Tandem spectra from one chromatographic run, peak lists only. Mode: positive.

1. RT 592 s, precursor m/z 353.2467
m=79.0558 i=5, m=82.0588 i=4, m=123.1155 i=5, m=158.0954 i=5, m=164.9964 i=11, m=178.1346 i=7, m=184.0734 i=12, m=186.1271 i=5, m=197.0545 i=5, m=264.0867 i=6, m=264.2696 i=24, m=282.7519 i=5, m=283.8103 i=5, m=287.1495 i=5, m=295.2215 i=7, m=317.2378 i=5, m=331.3018 i=9, m=336.2903 i=6, m=343.2861 i=18, m=351.1252 i=6, m=351.3181 i=7, m=353.2469 i=100

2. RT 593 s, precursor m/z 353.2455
m=107.0837 i=10, m=146.1028 i=16, m=184.0761 i=77, m=185.0726 i=21, m=191.0007 i=14, m=211.0667 i=17, m=217.1402 i=15, m=264.2638 i=59, m=265.2715 i=26, m=268.1313 i=10, m=307.9391 i=12, m=315.2253 i=18, m=331.3034 i=28, m=333.7538 i=14, m=334.7620 i=14, m=335.2685 i=17, m=336.2782 i=16, m=343.2820 i=41, m=343.7900 i=13, m=344.7813 i=12, m=349.3198 i=11, m=353.2464 i=100

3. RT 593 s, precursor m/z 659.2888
m=204.0848 i=2, m=265.2516 i=2, m=309.2549 i=2, m=334.2561 i=2, m=338.2343 i=2, m=339.2853 i=13, m=340.2559 i=2, m=340.2899 i=9, m=341.2888 i=2, m=345.1289 i=3, m=345.2146 i=6, m=363.2140 i=3, m=365.2626 i=2, m=370.2411 i=2, m=409.9326 i=2, m=490.8073 i=2, m=521.2628 i=2, m=529.4095 i=2, m=582.2482 i=2, m=639.3080 i=4, m=657.2303 i=2, m=659.2896 i=100

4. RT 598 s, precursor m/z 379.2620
m=156.1387 i=2, m=168.9388 i=3, m=211.0624 i=2, m=221.9111 i=2, m=229.0066 i=3, m=257.1178 i=2, m=262.0831 i=2, m=274.2677 i=2, m=292.8451 i=2, m=295.1955 i=2, m=298.8085 i=2, m=313.2072 i=13, m=314.2042 i=2, m=317.1902 i=2, m=331.2177 i=23, m=332.2076 i=2, m=335.1059 i=2, m=354.2289 i=3, m=357.2626 i=2, m=359.2148 i=2, m=377.2674 i=6, m=379.2600 i=100

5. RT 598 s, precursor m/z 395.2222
m=131.0023 i=28, m=140.9835 i=21, m=173.0129 i=28, m=174.9902 i=72, m=178.9996 i=28, m=185.0156 i=26, m=189.0014 i=44, m=190.9994 i=24, m=191.0203 i=32, m=195.0692 i=28, m=209.0780 i=21, m=331.1706 i=21, m=349.1896 i=62, m=351.1735 i=22, m=367.2020 i=68, m=369.1940 i=50, m=370.2023 i=25, m=372.2072 i=73, m=374.2059 i=51, m=390.2107 i=26, m=393.2906 i=57, m=395.2258 i=100

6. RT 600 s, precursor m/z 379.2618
m=85.1002 i=2, m=139.1083 i=2, m=151.0851 i=2, m=154.9871 i=2, m=158.1019 i=2, m=175.1535 i=2, m=183.0417 i=2, m=208.0080 i=2, m=295.2047 i=2, m=296.2050 i=2, m=300.1874 i=2, m=302.9386 i=2, m=313.2047 i=5, m=331.1728 i=4, m=331.2190 i=26, m=332.2213 i=3, m=367.8757 i=2, m=377.2125 i=3, m=377.2645 i=5, m=377.2951 i=5, m=377.3897 i=3, m=379.2629 i=100

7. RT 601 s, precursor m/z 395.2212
m=167.0351 i=13, m=173.0107 i=13, m=174.9917 i=23, m=187.0051 i=7, m=187.0314 i=10, m=189.0068 i=22, m=191.0246 i=10, m=203.0225 i=6, m=297.1175 i=6, m=331.1771 i=24, m=333.1763 i=10, m=349.1866 i=36, m=351.1865 i=11, m=367.2025 i=57, m=370.2079 i=10, m=372.2066 i=27, m=373.2104 i=11, m=374.2006 i=9, m=390.2145 i=10, m=393.2178 i=7, m=393.2988 i=100, m=395.2189 i=8

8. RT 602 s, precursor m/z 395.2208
m=174.9899 i=7, m=177.0061 i=15, m=185.0097 i=8, m=191.0212 i=17, m=193.0207 i=7, m=195.0692 i=9, m=203.0247 i=14, m=313.1622 i=12, m=329.1784 i=12, m=331.1772 i=16, m=333.1659 i=7, m=349.1920 i=30, m=350.1945 i=7, m=351.1870 i=8, m=367.1562 i=9, m=367.1996 i=82, m=369.1983 i=9, m=372.2038 i=42, m=373.2158 i=10, m=374.1969 i=11, m=390.2186 i=11, m=393.2948 i=100

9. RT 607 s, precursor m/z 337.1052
m=87.0461 i=11, m=98.9711 i=10, m=122.0331 i=11, m=145.0175 i=6, m=187.0303 i=7, m=199.0049 i=6, m=206.1916 i=9, m=228.8899 i=6, m=241.0421 i=5, m=281.2622 i=6, m=291.0862 i=8, m=294.8665 i=7, m=304.7020 i=12, m=304.8183 i=8, m=305.1547 i=7, m=313.1414 i=6, m=331.0139 i=6, m=331.2262 i=9, m=335.1221 i=8, m=335.2241 i=11, m=335.2514 i=15, m=337.1082 i=100

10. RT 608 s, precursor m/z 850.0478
m=79.0541 i=5, m=153.9832 i=5, m=184.0684 i=6, m=231.0631 i=6, m=237.9443 i=6, m=248.9173 i=10, m=254.9082 i=5, m=288.0661 i=6, m=311.2436 i=5, m=321.9305 i=5, m=374.0402 i=6, m=514.2028 i=5, m=543.9699 i=5, m=635.7653 i=5, m=675.9816 i=14, m=684.3080 i=5, m=696.5014 i=6, m=711.1830 i=6, m=807.4544 i=6, m=808.0054 i=100, m=809.0176 i=32, m=850.0465 i=21

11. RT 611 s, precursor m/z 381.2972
m=130.9961 i=3, m=140.9834 i=4, m=157.0159 i=3, m=170.9953 i=3, m=174.9908 i=9, m=187.0007 i=3, m=189.0052 i=16, m=195.0706 i=3, m=199.0259 i=4, m=203.0215 i=4, m=229.0547 i=3, m=337.1612 i=3, m=338.3404 i=8, m=339.1818 i=18, m=340.1887 i=6, m=341.1816 i=4, m=357.1942 i=31, m=358.1973 i=9, m=359.1897 i=11, m=360.1872 i=3, m=379.2836 i=4, m=381.2971 i=100

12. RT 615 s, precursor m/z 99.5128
m=87.0045 i=18, m=88.0038 i=33, m=88.0493 i=15, m=97.0100 i=100, m=97.0295 i=18, m=98.0060 i=13

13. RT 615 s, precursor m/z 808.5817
m=86.0951 i=6, m=124.9999 i=6, m=146.9846 i=15, m=184.0741 i=100, m=185.0790 i=6, m=186.0808 i=4, m=330.2629 i=5, m=603.5387 i=5, m=618.9089 i=3, m=625.5198 i=8, m=626.5278 i=6, m=740.4396 i=3, m=749.5043 i=12, m=750.5063 i=4, m=751.5324 i=4, m=804.5676 i=5, m=805.5568 i=6, m=806.5782 i=8, m=808.5818 i=53

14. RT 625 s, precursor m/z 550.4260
m=81.0673 i=4, m=87.0410 i=4, m=97.0999 i=5, m=115.9644 i=4, m=173.0185 i=5, m=347.3615 i=3, m=376.3929 i=11, m=409.0992 i=3, m=429.3723 i=4, m=507.3789 i=10, m=527.9977 i=4, m=532.3920 i=7, m=532.4308 i=9, m=533.8558 i=3, m=537.0113 i=5, m=537.5323 i=3, m=537.9621 i=3, m=538.0049 i=4, m=545.4559 i=3, m=547.3833 i=3, m=548.4148 i=29, m=550.4249 i=100

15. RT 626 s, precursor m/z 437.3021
m=83.0853 i=8, m=96.0799 i=5, m=97.1025 i=5, m=112.9989 i=33, m=125.1333 i=6, m=127.1524 i=7, m=169.0265 i=100, m=170.0318 i=8, m=184.0758 i=4, m=187.0385 i=6, m=260.0062 i=5, m=287.7971 i=5, m=313.8255 i=5, m=325.3108 i=7, m=327.3242 i=6, m=340.3142 i=4, m=345.2310 i=8, m=391.3184 i=4, m=413.1139 i=4, m=415.0248 i=4, m=435.3154 i=5, m=437.2990 i=11

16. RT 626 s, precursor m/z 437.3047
m=97.1013 i=8, m=104.0617 i=4, m=112.9968 i=24, m=113.1372 i=4, m=138.1360 i=4, m=165.0291 i=4, m=165.1734 i=5, m=169.0264 i=100, m=170.0284 i=7, m=182.0575 i=4, m=184.0735 i=4, m=267.2729 i=6, m=303.9674 i=4, m=307.2915 i=7, m=308.3110 i=4, m=325.3128 i=15, m=365.2339 i=8, m=395.2197 i=5, m=405.2545 i=5, m=426.7949 i=4, m=433.4597 i=4, m=437.3073 i=28

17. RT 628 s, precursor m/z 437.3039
m=75.0388 i=6, m=85.1018 i=3, m=112.9988 i=19, m=135.1243 i=3, m=137.1210 i=4, m=169.0255 i=100, m=197.0110 i=3, m=249.2564 i=18, m=253.2938 i=4, m=307.2509 i=3, m=325.3063 i=14, m=327.3317 i=5, m=345.2310 i=3, m=437.2978 i=11

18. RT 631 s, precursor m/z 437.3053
m=75.0445 i=7, m=83.0826 i=5, m=87.0437 i=4, m=113.0007 i=30, m=137.1334 i=4, m=169.0262 i=100, m=249.2627 i=3, m=267.2737 i=4, m=325.3133 i=7, m=326.3068 i=4, m=327.3364 i=3, m=386.9901 i=3, m=435.3090 i=4, m=437.3040 i=19

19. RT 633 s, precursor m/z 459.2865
m=95.0853 i=7, m=134.9840 i=16, m=162.1417 i=8, m=170.9844 i=6, m=174.0704 i=8, m=184.0795 i=11, m=244.2637 i=7, m=270.1335 i=9, m=272.2678 i=11, m=299.9588 i=7, m=324.0208 i=7, m=327.1095 i=10, m=345.1385 i=7, m=365.3234 i=8, m=366.9335 i=8, m=374.1115 i=6, m=407.3078 i=7, m=412.7738 i=9, m=429.2834 i=11, m=437.3133 i=9, m=444.8353 i=6, m=459.2814 i=100

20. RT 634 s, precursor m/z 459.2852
m=80.9518 i=5, m=105.0046 i=6, m=123.1206 i=5, m=153.1264 i=5, m=155.0700 i=6, m=191.0066 i=14, m=211.0779 i=4, m=215.0234 i=4, m=232.1123 i=6, m=243.9836 i=5, m=339.2278 i=5, m=367.3279 i=5, m=387.2148 i=4, m=390.8031 i=5, m=393.9664 i=6, m=394.7617 i=5, m=413.1999 i=4, m=431.2974 i=7, m=442.9919 i=5, m=457.3092 i=7, m=457.4108 i=5, m=459.2839 i=100

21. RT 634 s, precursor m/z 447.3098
m=82.9466 i=6, m=135.1168 i=6, m=144.9824 i=8, m=162.9998 i=8, m=166.0511 i=6, m=182.9109 i=6, m=193.0306 i=7, m=213.9544 i=6, m=250.0728 i=8, m=300.9792 i=5, m=331.2144 i=7, m=334.0902 i=5, m=350.7663 i=5, m=364.1801 i=6, m=387.2081 i=8, m=421.3514 i=5, m=427.3288 i=5, m=434.7032 i=6, m=442.7093 i=9, m=444.3318 i=5, m=445.2329 i=15, m=447.3085 i=100

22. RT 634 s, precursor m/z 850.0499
m=104.1055 i=8, m=179.0462 i=8, m=184.0781 i=8, m=212.9050 i=8, m=245.9347 i=12, m=276.0620 i=9, m=423.3072 i=7, m=439.4218 i=9, m=460.3603 i=9, m=491.9428 i=8, m=539.2894 i=8, m=565.9278 i=8, m=575.5087 i=7, m=655.9846 i=9, m=675.9888 i=11, m=736.8687 i=9, m=794.9666 i=10, m=807.9994 i=100, m=809.0054 i=15, m=810.0182 i=9, m=832.7875 i=7, m=850.0571 i=46

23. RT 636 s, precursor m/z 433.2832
m=113.0013 i=6, m=157.1275 i=4, m=169.0266 i=11, m=173.0815 i=5, m=188.1118 i=6, m=202.1059 i=4, m=216.1382 i=20, m=231.1516 i=26, m=247.0425 i=4, m=262.8338 i=5, m=317.1599 i=4, m=333.1644 i=6, m=347.1819 i=4, m=358.1920 i=4, m=373.2325 i=4, m=375.2039 i=14, m=377.2224 i=6, m=378.2371 i=4, m=416.2597 i=6, m=417.2571 i=8, m=418.2713 i=5, m=433.2842 i=100

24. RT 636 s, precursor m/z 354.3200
m=75.0323 i=13, m=77.0048 i=14, m=79.0009 i=11, m=87.0281 i=13, m=87.0992 i=10, m=96.0914 i=11, m=97.1002 i=11, m=101.0432 i=13, m=105.0399 i=13, m=107.0518 i=12, m=142.9992 i=13, m=143.0740 i=11, m=182.9576 i=12, m=184.0764 i=26, m=240.2357 i=13, m=264.2722 i=24, m=313.2982 i=14, m=331.3062 i=84, m=332.3157 i=20, m=333.3098 i=13, m=352.3133 i=11, m=354.3236 i=100

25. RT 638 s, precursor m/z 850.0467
m=163.0134 i=9, m=184.0778 i=36, m=248.9165 i=9, m=274.0930 i=9, m=429.9318 i=13, m=431.9506 i=9, m=453.7499 i=11, m=478.3390 i=9, m=505.2245 i=8, m=539.1799 i=9, m=583.1901 i=10, m=655.9789 i=15, m=675.9966 i=21, m=786.5990 i=9, m=806.7850 i=11, m=807.9356 i=36, m=808.0059 i=100, m=809.0308 i=37, m=817.5565 i=12, m=847.5607 i=13, m=847.6370 i=10, m=850.0410 i=53

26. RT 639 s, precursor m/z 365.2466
m=98.0632 i=10, m=99.1175 i=6, m=135.1177 i=4, m=149.0223 i=19, m=175.1335 i=6, m=183.0270 i=5, m=184.8796 i=6, m=237.0252 i=9, m=256.9666 i=7, m=262.2587 i=6, m=265.1440 i=6, m=278.0259 i=10, m=285.2825 i=8, m=293.9718 i=4, m=296.8626 i=3, m=311.8606 i=5, m=325.7787 i=4, m=334.1757 i=5, m=363.2632 i=7, m=363.2952 i=14, m=365.2456 i=100

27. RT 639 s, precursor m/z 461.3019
m=113.0000 i=6, m=134.9815 i=8, m=156.9829 i=6, m=175.1567 i=5, m=177.1146 i=6, m=203.0226 i=6, m=204.0862 i=7, m=226.9632 i=5, m=267.2671 i=5, m=333.8581 i=5, m=335.8384 i=4, m=367.3177 i=26, m=369.3276 i=5, m=373.2208 i=6, m=415.7985 i=8, m=430.7318 i=6, m=440.6868 i=9, m=458.2962 i=6, m=459.1841 i=6, m=459.2169 i=7, m=459.2878 i=100, m=461.3053 i=100

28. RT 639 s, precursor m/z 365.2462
m=149.0206 i=8, m=184.0755 i=6, m=191.0985 i=10, m=247.1333 i=5, m=307.1764 i=7, m=314.8249 i=10, m=344.8280 i=5, m=358.7735 i=7, m=363.2474 i=16, m=363.2802 i=15, m=365.2468 i=100

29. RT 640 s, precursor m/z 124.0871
m=123.0218 i=6, m=123.0440 i=22, m=123.0901 i=9, m=124.0367 i=6, m=124.0859 i=100

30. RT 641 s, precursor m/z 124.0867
m=116.9707 i=3, m=124.0881 i=100

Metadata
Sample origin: Mus musculus
Instrument: maXis
Treatment: Streptococcus with saline
Material: small intestine
Title: CalTech murine model autism study
MassIVE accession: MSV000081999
